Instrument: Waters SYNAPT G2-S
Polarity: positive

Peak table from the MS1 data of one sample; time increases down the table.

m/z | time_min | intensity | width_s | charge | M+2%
256.959 | 7.43 | 5.6e2 | 50 | - | -
557.636 | 7.46 | 6.1e2 | 15 | - | -
384.554 | 7.46 | 6.0e2 | 9 | - | -
455.213 | 7.47 | 7.2e2 | 8 | - | -
566.648 | 7.52 | 7.3e2 | 4 | - | -
280.092 | 7.53 | 6.1e2 | 5 | - | -
339.169 | 7.54 | 4.9e2 | 7 | - | -
384.557 | 7.56 | 5.0e2 | 10 | - | -
171.145 | 7.56 | 4.7e2 | 16 | - | -
568.659 | 7.56 | 4.3e2 | 4 | - | -
1001.125 | 7.57 | 5.9e2 | 7 | - | -
1000.463 | 7.58 | 6.3e2 | 4 | 3 | -
501.616 | 7.58 | 5.3e2 | 8 | 2 | -
566.642 | 7.60 | 5.8e2 | 5 | - | -
559.146 | 7.65 | 5.0e2 | 12 | - | -
958.196 | 7.69 | 6.0e2 | 7 | - | -
479.601 | 7.73 | 5.6e2 | 5 | - | -
558.645 | 7.74 | 6.0e2 | 28 | - | -
395.241 | 7.74 | 4.6e2 | 10 | - | -
266.166 | 7.79 | 1.4e3 | 7 | - | -
226.175 | 7.79 | 9.9e2 | 6 | - | -
208.166 | 7.79 | 5.6e2 | 8 | - | -
558.139 | 7.81 | 5.4e2 | 7 | - | -
182.186 | 7.84 | 7.9e3 | 12 | 1 | -
100.110 | 7.86 | 4.7e2 | 10 | - | -
425.204 | 7.96 | 4.5e2 | 17 | - | -
549.641 | 7.98 | 8.6e2 | 19 | 2 | -
384.225 | 7.98 | 4.3e2 | 13 | - | -
551.652 | 8.03 | 7.9e2 | 12 | - | -
309.208 | 8.04 | 1.2e3 | 10 | - | -
548.633 | 8.04 | 5.0e2 | 9 | - | -
759.209 | 8.06 | 4.6e2 | 33 | - | -
768.105 | 8.07 | 1.3e3 | 9 | - | -
184.165 | 8.07 | 1.2e3 | 9 | - | -
533.649 | 8.08 | 5.8e2 | 7 | - | -
559.654 | 8.15 | 8.3e2 | 39 | - | -
769.105 | 8.15 | 5.2e2 | 30 | - | -
542.646 | 8.15 | 8.6e2 | 7 | - | -
991.797 | 8.16 | 4.4e2 | 9 | - | -
384.555 | 8.17 | 9.3e2 | 18 | - | -
1100.299 | 8.19 | 7.0e2 | 10 | - | -
447.606 | 8.19 | 7.0e2 | 3 | - | -
894.205 | 8.20 | 7.6e2 | 8 | - | -
1100.288 | 8.22 | 4.4e2 | 15 | - | -
399.206 | 8.22 | 4.4e2 | 10 | - | -
542.144 | 8.26 | 1.1e3 | 15 | - | -
994.462 | 8.26 | 9.2e2 | 4 | - | -
532.639 | 8.26 | 8.8e2 | 9 | - | -
384.225 | 8.26 | 7.1e2 | 20 | - | -
625.303 | 8.29 | 1.6e3 | 8 | 1 | -
558.644 | 8.29 | 4.4e2 | 5 | - | -
542.149 | 8.30 | 7.2e2 | 8 | - | -
210.180 | 8.33 | 8.2e2 | 9 | - | -
367.200 | 8.34 | 9.5e2 | 7 | - | -
236.162 | 8.38 | 8.5e2 | 33 | - | -
280.090 | 8.39 | 7.8e2 | 51 | - | -
542.650 | 8.41 | 9.5e2 | 51 | - | -
559.652 | 8.41 | 6.4e2 | 16 | - | -
1100.293 | 8.43 | 1.2e3 | 4 | - | -
550.650 | 8.44 | 2.5e3 | 17 | 2 | -
184.165 | 8.44 | 6.9e2 | 10 | - | -
769.103 | 8.44 | 4.9e2 | 7 | - | -
541.645 | 8.44 | 2.2e3 | 19 | 2 | -
210.181 | 8.44 | 7.6e2 | 5 | - | -
384.556 | 8.45 | 5.3e2 | 6 | - | -
407.194 | 8.47 | 5.3e2 | 6 | - | -
1101.301 | 8.47 | 5.2e2 | 7 | - | -
533.649 | 8.50 | 7.4e2 | 7 | - | -
391.199 | 8.51 | 8.9e2 | 19 | - | -
399.206 | 8.51 | 7.2e2 | 19 | - | -
551.653 | 8.54 | 6.3e2 | 16 | - | -
1100.294 | 8.64 | 9.0e2 | 14 | - | -
136.059 | 8.66 | 6.8e2 | 11 | - | -
139.999 | 8.66 | 5.7e2 | 10 | - | -
759.211 | 8.68 | 9.3e2 | 46 | - | -
384.225 | 8.68 | 7.1e2 | 15 | - | -
431.265 | 8.74 | 1.1e3 | 5 | - | -
533.648 | 8.74 | 8.1e2 | 11 | - | -
355.254 | 8.75 | 9.9e2 | 4 | - | -
379.247 | 8.80 | 6.9e2 | 7 | - | -
139.999 | 8.80 | 6.9e2 | 13 | - | -
924.203 | 8.85 | 1.7e3 | 19 | - | -
124.022 | 8.85 | 5.8e2 | 10 | - | -
391.198 | 8.86 | 6.8e2 | 9 | - | -
384.555 | 8.89 | 1.2e3 | 14 | - | -
922.232 | 8.90 | 2.0e3 | 6 | 1 | -
533.650 | 8.92 | 5.1e2 | 3 | - | -
768.102 | 8.92 | 2.3e3 | 8 | 1 | -
136.059 | 8.92 | 7.5e2 | 7 | - | -
922.241 | 8.93 | 2.0e3 | 2 | 1 | -
924.704 | 8.93 | 1.7e3 | 6 | - | -
461.621 | 8.93 | 1.6e3 | 9 | 2 | -
972.723 | 8.93 | 9.4e2 | 3 | - | -
542.148 | 8.97 | 1.1e3 | 6 | - | -
212.196 | 8.99 | 2.3e3 | 7 | - | -
353.210 | 8.99 | 6.6e2 | 3 | - | -
1100.291 | 9.00 | 5.4e2 | 3 | - | -
337.238 | 9.01 | 1.4e3 | 7 | - | -
399.207 | 9.02 | 9.2e2 | 35 | - | -
534.655 | 9.03 | 1.0e3 | 18 | 2 | -
